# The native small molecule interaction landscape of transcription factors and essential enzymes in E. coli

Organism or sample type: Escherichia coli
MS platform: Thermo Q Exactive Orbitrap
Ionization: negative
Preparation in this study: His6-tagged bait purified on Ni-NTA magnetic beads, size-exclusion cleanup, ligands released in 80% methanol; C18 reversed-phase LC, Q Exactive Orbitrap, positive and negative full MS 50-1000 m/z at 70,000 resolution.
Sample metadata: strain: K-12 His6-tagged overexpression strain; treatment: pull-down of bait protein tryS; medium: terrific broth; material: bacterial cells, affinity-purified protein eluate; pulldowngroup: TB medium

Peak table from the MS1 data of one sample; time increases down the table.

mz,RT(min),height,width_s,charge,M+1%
202.071,7.09,4.9e4,80,-,-
210.076,7.09,4.4e4,54,-,-
251.132,7.09,4.1e4,5,-,-
303.108,7.09,4.0e4,49,-,-
305.124,7.09,3.9e4,49,-,-
143.914,7.09,3.8e4,62,-,-
341.179,7.09,3.0e4,5,-,-
186.040,7.09,3.0e4,156,-,-
371.207,7.09,2.9e4,10,-,-
227.055,7.09,2.8e4,37,-,-
144.054,7.09,2.8e4,10,-,-
369.155,7.09,2.7e4,12,-,-
300.018,7.09,2.4e4,12,-,-
160.060,7.11,1.3e5,339,-,-
279.127,7.11,7.3e4,9,-,-
369.301,7.11,7.1e4,9,-,-
283.137,7.11,5.6e4,5,-,-
343.230,7.11,5.2e4,68,-,-
234.157,7.11,4.5e4,17,-,-
239.201,7.11,4.1e4,5,-,-
261.098,7.11,4.0e4,55,-,-
454.051,7.11,3.9e4,15,-,-
196.061,7.11,3.5e4,70,-,-
194.988,7.11,3.5e4,17,-,-
178.814,7.11,2.5e4,15,-,-
371.316,7.13,6.3e4,5,-,-
151.057,7.13,5.8e4,31,-,-
298.246,7.13,3.8e4,27,-,-
544.966,7.15,6.9e4,5,-,-
247.082,7.15,4.2e4,73,-,-
146.986,7.15,3.1e4,10,-,-
372.808,7.15,2.8e4,17,-,-
171.847,7.15,2.7e4,54,-,-
215.111,7.17,5.2e4,74,-,-
205.071,7.17,4.8e4,251,-,-
311.150,7.17,3.4e4,60,-,-
187.115,7.17,3.3e4,18,-,-
136.990,7.17,2.8e4,20,-,-
175.115,7.19,5.9e4,26,-,-
219.142,7.19,5.3e4,28,-,-
357.174,7.19,4.8e4,6,-,-
317.070,7.19,3.9e4,23,-,-
297.047,7.19,3.7e4,40,-,-
257.212,7.19,3.5e4,5,-,-
158.045,7.19,3.4e4,176,-,-
132.922,7.19,3.4e4,25,-,-
201.039,7.19,3.2e4,67,-,-
397.186,7.19,3.0e4,10,-,-
403.197,7.19,2.8e4,27,-,-
199.115,7.21,5.5e4,11,-,-
309.153,7.21,4.3e4,5,-,-
211.060,7.21,3.2e4,13,-,-
315.108,7.21,2.9e4,42,-,-
173.099,7.23,4.0e4,10,-,-
362.744,7.23,3.6e4,8,-,-
452.232,7.25,1.1e5,5,-,-
445.258,7.25,9.8e4,5,-,-
349.130,7.25,9.4e4,6,-,-
500.198,7.25,8.9e4,6,-,-
245.030,7.25,7.1e4,33,-,-
405.065,7.25,7.0e4,7,-,-
482.188,7.25,5.6e4,6,-,-
226.006,7.25,4.9e4,45,-,-
227.004,7.25,3.8e4,26,-,-
166.993,7.25,3.7e4,50,-,-
114.055,7.25,3.3e4,18,-,-
409.259,7.27,1.1e5,6,-,-
466.247,7.27,9.9e4,5,-,-
657.210,7.27,8.1e4,6,-,-
409.331,7.27,7.6e4,6,-,-
701.414,7.27,5.2e4,6,-,-
136.039,7.27,4.4e4,166,-,-
397.077,7.27,4.2e4,6,-,-
300.152,7.27,3.1e4,5,-,-
673.419,7.29,1.2e5,8,1,50
303.018,7.29,5.6e4,29,-,-
169.122,7.29,3.6e4,21,-,-
175.075,7.31,9.9e4,5,-,-
205.086,7.31,8.6e4,6,-,-
260.818,7.31,5.7e4,67,-,-
125.927,7.31,3.8e4,7,-,-
132.899,7.33,1.2e5,109,-,-
323.169,7.33,1.1e5,7,-,-
262.818,7.33,7.9e4,85,-,-
316.779,7.33,7.6e4,10,-,-
214.859,7.33,7.2e4,91,-,-
295.831,7.33,5.5e4,51,-,-
607.326,7.33,4.8e4,6,-,-
256.819,7.33,4.3e4,69,-,-
651.350,7.33,4.0e4,7,-,-
167.037,7.33,3.5e4,12,-,-
399.202,7.33,3.1e4,13,-,-
467.373,7.35,6.5e4,14,-,-
158.081,7.35,2.6e4,8,-,-
169.016,7.37,5.2e4,70,-,-
193.086,7.37,4.0e4,60,-,-
541.338,7.39,1.1e5,5,-,-
411.093,7.39,9.4e4,7,-,-
196.902,7.39,5.4e4,12,-,-
163.039,7.39,3.9e4,30,-,-
229.965,7.41,4.6e4,25,-,-
198.113,7.41,4.4e4,25,-,-
335.171,7.43,9.2e4,68,-,-
243.018,7.43,6.2e4,14,-,-
230.963,7.43,5.9e4,8,-,-
411.347,7.43,5.4e4,6,-,-
284.974,7.43,5.0e4,14,-,-
297.098,7.43,4.8e4,12,-,-
319.140,7.43,4.8e4,46,-,-
202.071,7.43,4.4e4,10,-,-
183.138,7.43,4.4e4,89,-,-
237.113,7.43,4.1e4,6,-,-
311.113,7.43,4.0e4,24,-,-
241.976,7.43,3.6e4,16,-,-
223.133,7.45,9.3e4,16,-,-
219.087,7.45,7.9e4,119,-,-
220.178,7.45,6.1e4,409,-,-
226.072,7.45,5.4e4,42,-,-
201.039,7.45,5.0e4,12,-,-
189.131,7.45,4.9e4,20,-,-
138.055,7.45,4.9e4,250,-,-
123.007,7.45,4.7e4,12,-,-
373.045,7.45,4.7e4,25,-,-
285.207,7.45,4.4e4,8,-,-
177.091,7.45,4.2e4,60,-,-
138.018,7.45,3.9e4,230,-,-
285.171,7.45,3.9e4,23,-,-
401.218,7.45,3.8e4,17,-,-
353.161,7.45,3.8e4,19,-,-
393.213,7.45,3.6e4,14,-,-
149.955,7.47,5.4e4,111,-,-
441.262,7.47,5.1e4,9,-,-
259.819,7.47,4.4e4,79,-,-
385.223,7.47,4.1e4,42,-,-
194.045,7.47,4.1e4,12,-,-
194.988,7.47,3.9e4,22,-,-
174.954,7.47,3.9e4,12,-,-
158.045,7.47,3.9e4,30,-,-
165.054,7.47,3.9e4,10,-,-
401.181,7.47,3.8e4,11,-,-
281.103,7.47,3.7e4,7,-,-
257.066,7.47,3.7e4,10,-,-
399.238,7.47,3.7e4,18,-,-
232.924,7.47,3.6e4,10,-,-
299.026,7.49,1.3e5,39,-,-
149.096,7.49,5.0e4,18,-,-
339.145,7.49,4.3e4,27,-,-
175.024,7.49,3.3e4,10,-,-
339.290,7.49,3.3e4,12,-,-
337.184,7.51,8.5e4,9,-,-
223.797,7.51,5.3e4,25,-,-
135.080,7.51,3.8e4,34,-,-
465.101,7.53,3.7e4,6,-,-
409.166,7.55,9.8e4,7,-,-
708.454,7.55,8.3e4,7,-,-
468.243,7.55,7.9e4,8,-,-
311.974,7.55,5.1e4,66,-,-
230.986,7.55,4.3e4,29,-,-
317.036,7.55,3.7e4,18,-,-
391.197,7.55,3.6e4,23,-,-
297.279,7.57,8.4e4,7,-,-
733.453,7.57,7.8e4,6,-,-
499.149,7.57,7.2e4,6,-,-
365.175,7.57,6.8e4,6,-,-
673.357,7.57,6.6e4,5,-,-
375.024,7.57,6.0e4,59,-,-
339.181,7.57,4.7e4,35,-,-
309.170,7.57,4.4e4,35,-,-
172.141,7.57,4.3e4,36,-,-
125.927,7.57,4.0e4,6,-,-
375.165,7.57,3.3e4,8,-,-
459.202,7.59,1.2e5,6,-,-
219.102,7.59,7.5e4,7,-,-
451.379,7.59,5.1e4,5,-,-
164.060,7.61,6.0e4,19,-,-
355.140,7.61,4.0e4,13,-,-
172.060,7.63,4.2e4,14,-,-
439.125,7.67,8.3e4,6,-,-
369.155,7.67,4.5e4,6,-,-
132.922,7.71,4.4e4,32,-,-
247.173,7.71,4.4e4,17,-,-
162.055,7.71,4.0e4,391,-,-
509.420,7.73,6.7e4,11,-,-
332.173,7.73,6.0e4,6,-,-
341.180,7.73,4.8e4,5,-,-
391.250,7.73,3.9e4,8,-,-
159.102,7.73,3.5e4,13,-,-
397.187,7.73,3.4e4,12,-,-
498.256,7.75,4.1e4,20,-,-
241.180,7.75,3.7e4,25,-,-
177.091,7.75,3.7e4,11,-,-
170.995,7.75,3.4e4,5,-,-
125.899,7.77,1.3e5,11,-,-
253.056,7.77,7.3e4,5,-,-
364.270,7.79,1.1e5,10,-,-
207.087,7.79,7.1e4,5,-,-
179.070,7.79,5.1e4,395,-,-
367.230,7.79,4.4e4,10,-,-
417.212,7.83,6.6e4,16,-,-
341.123,7.83,5.4e4,8,-,-
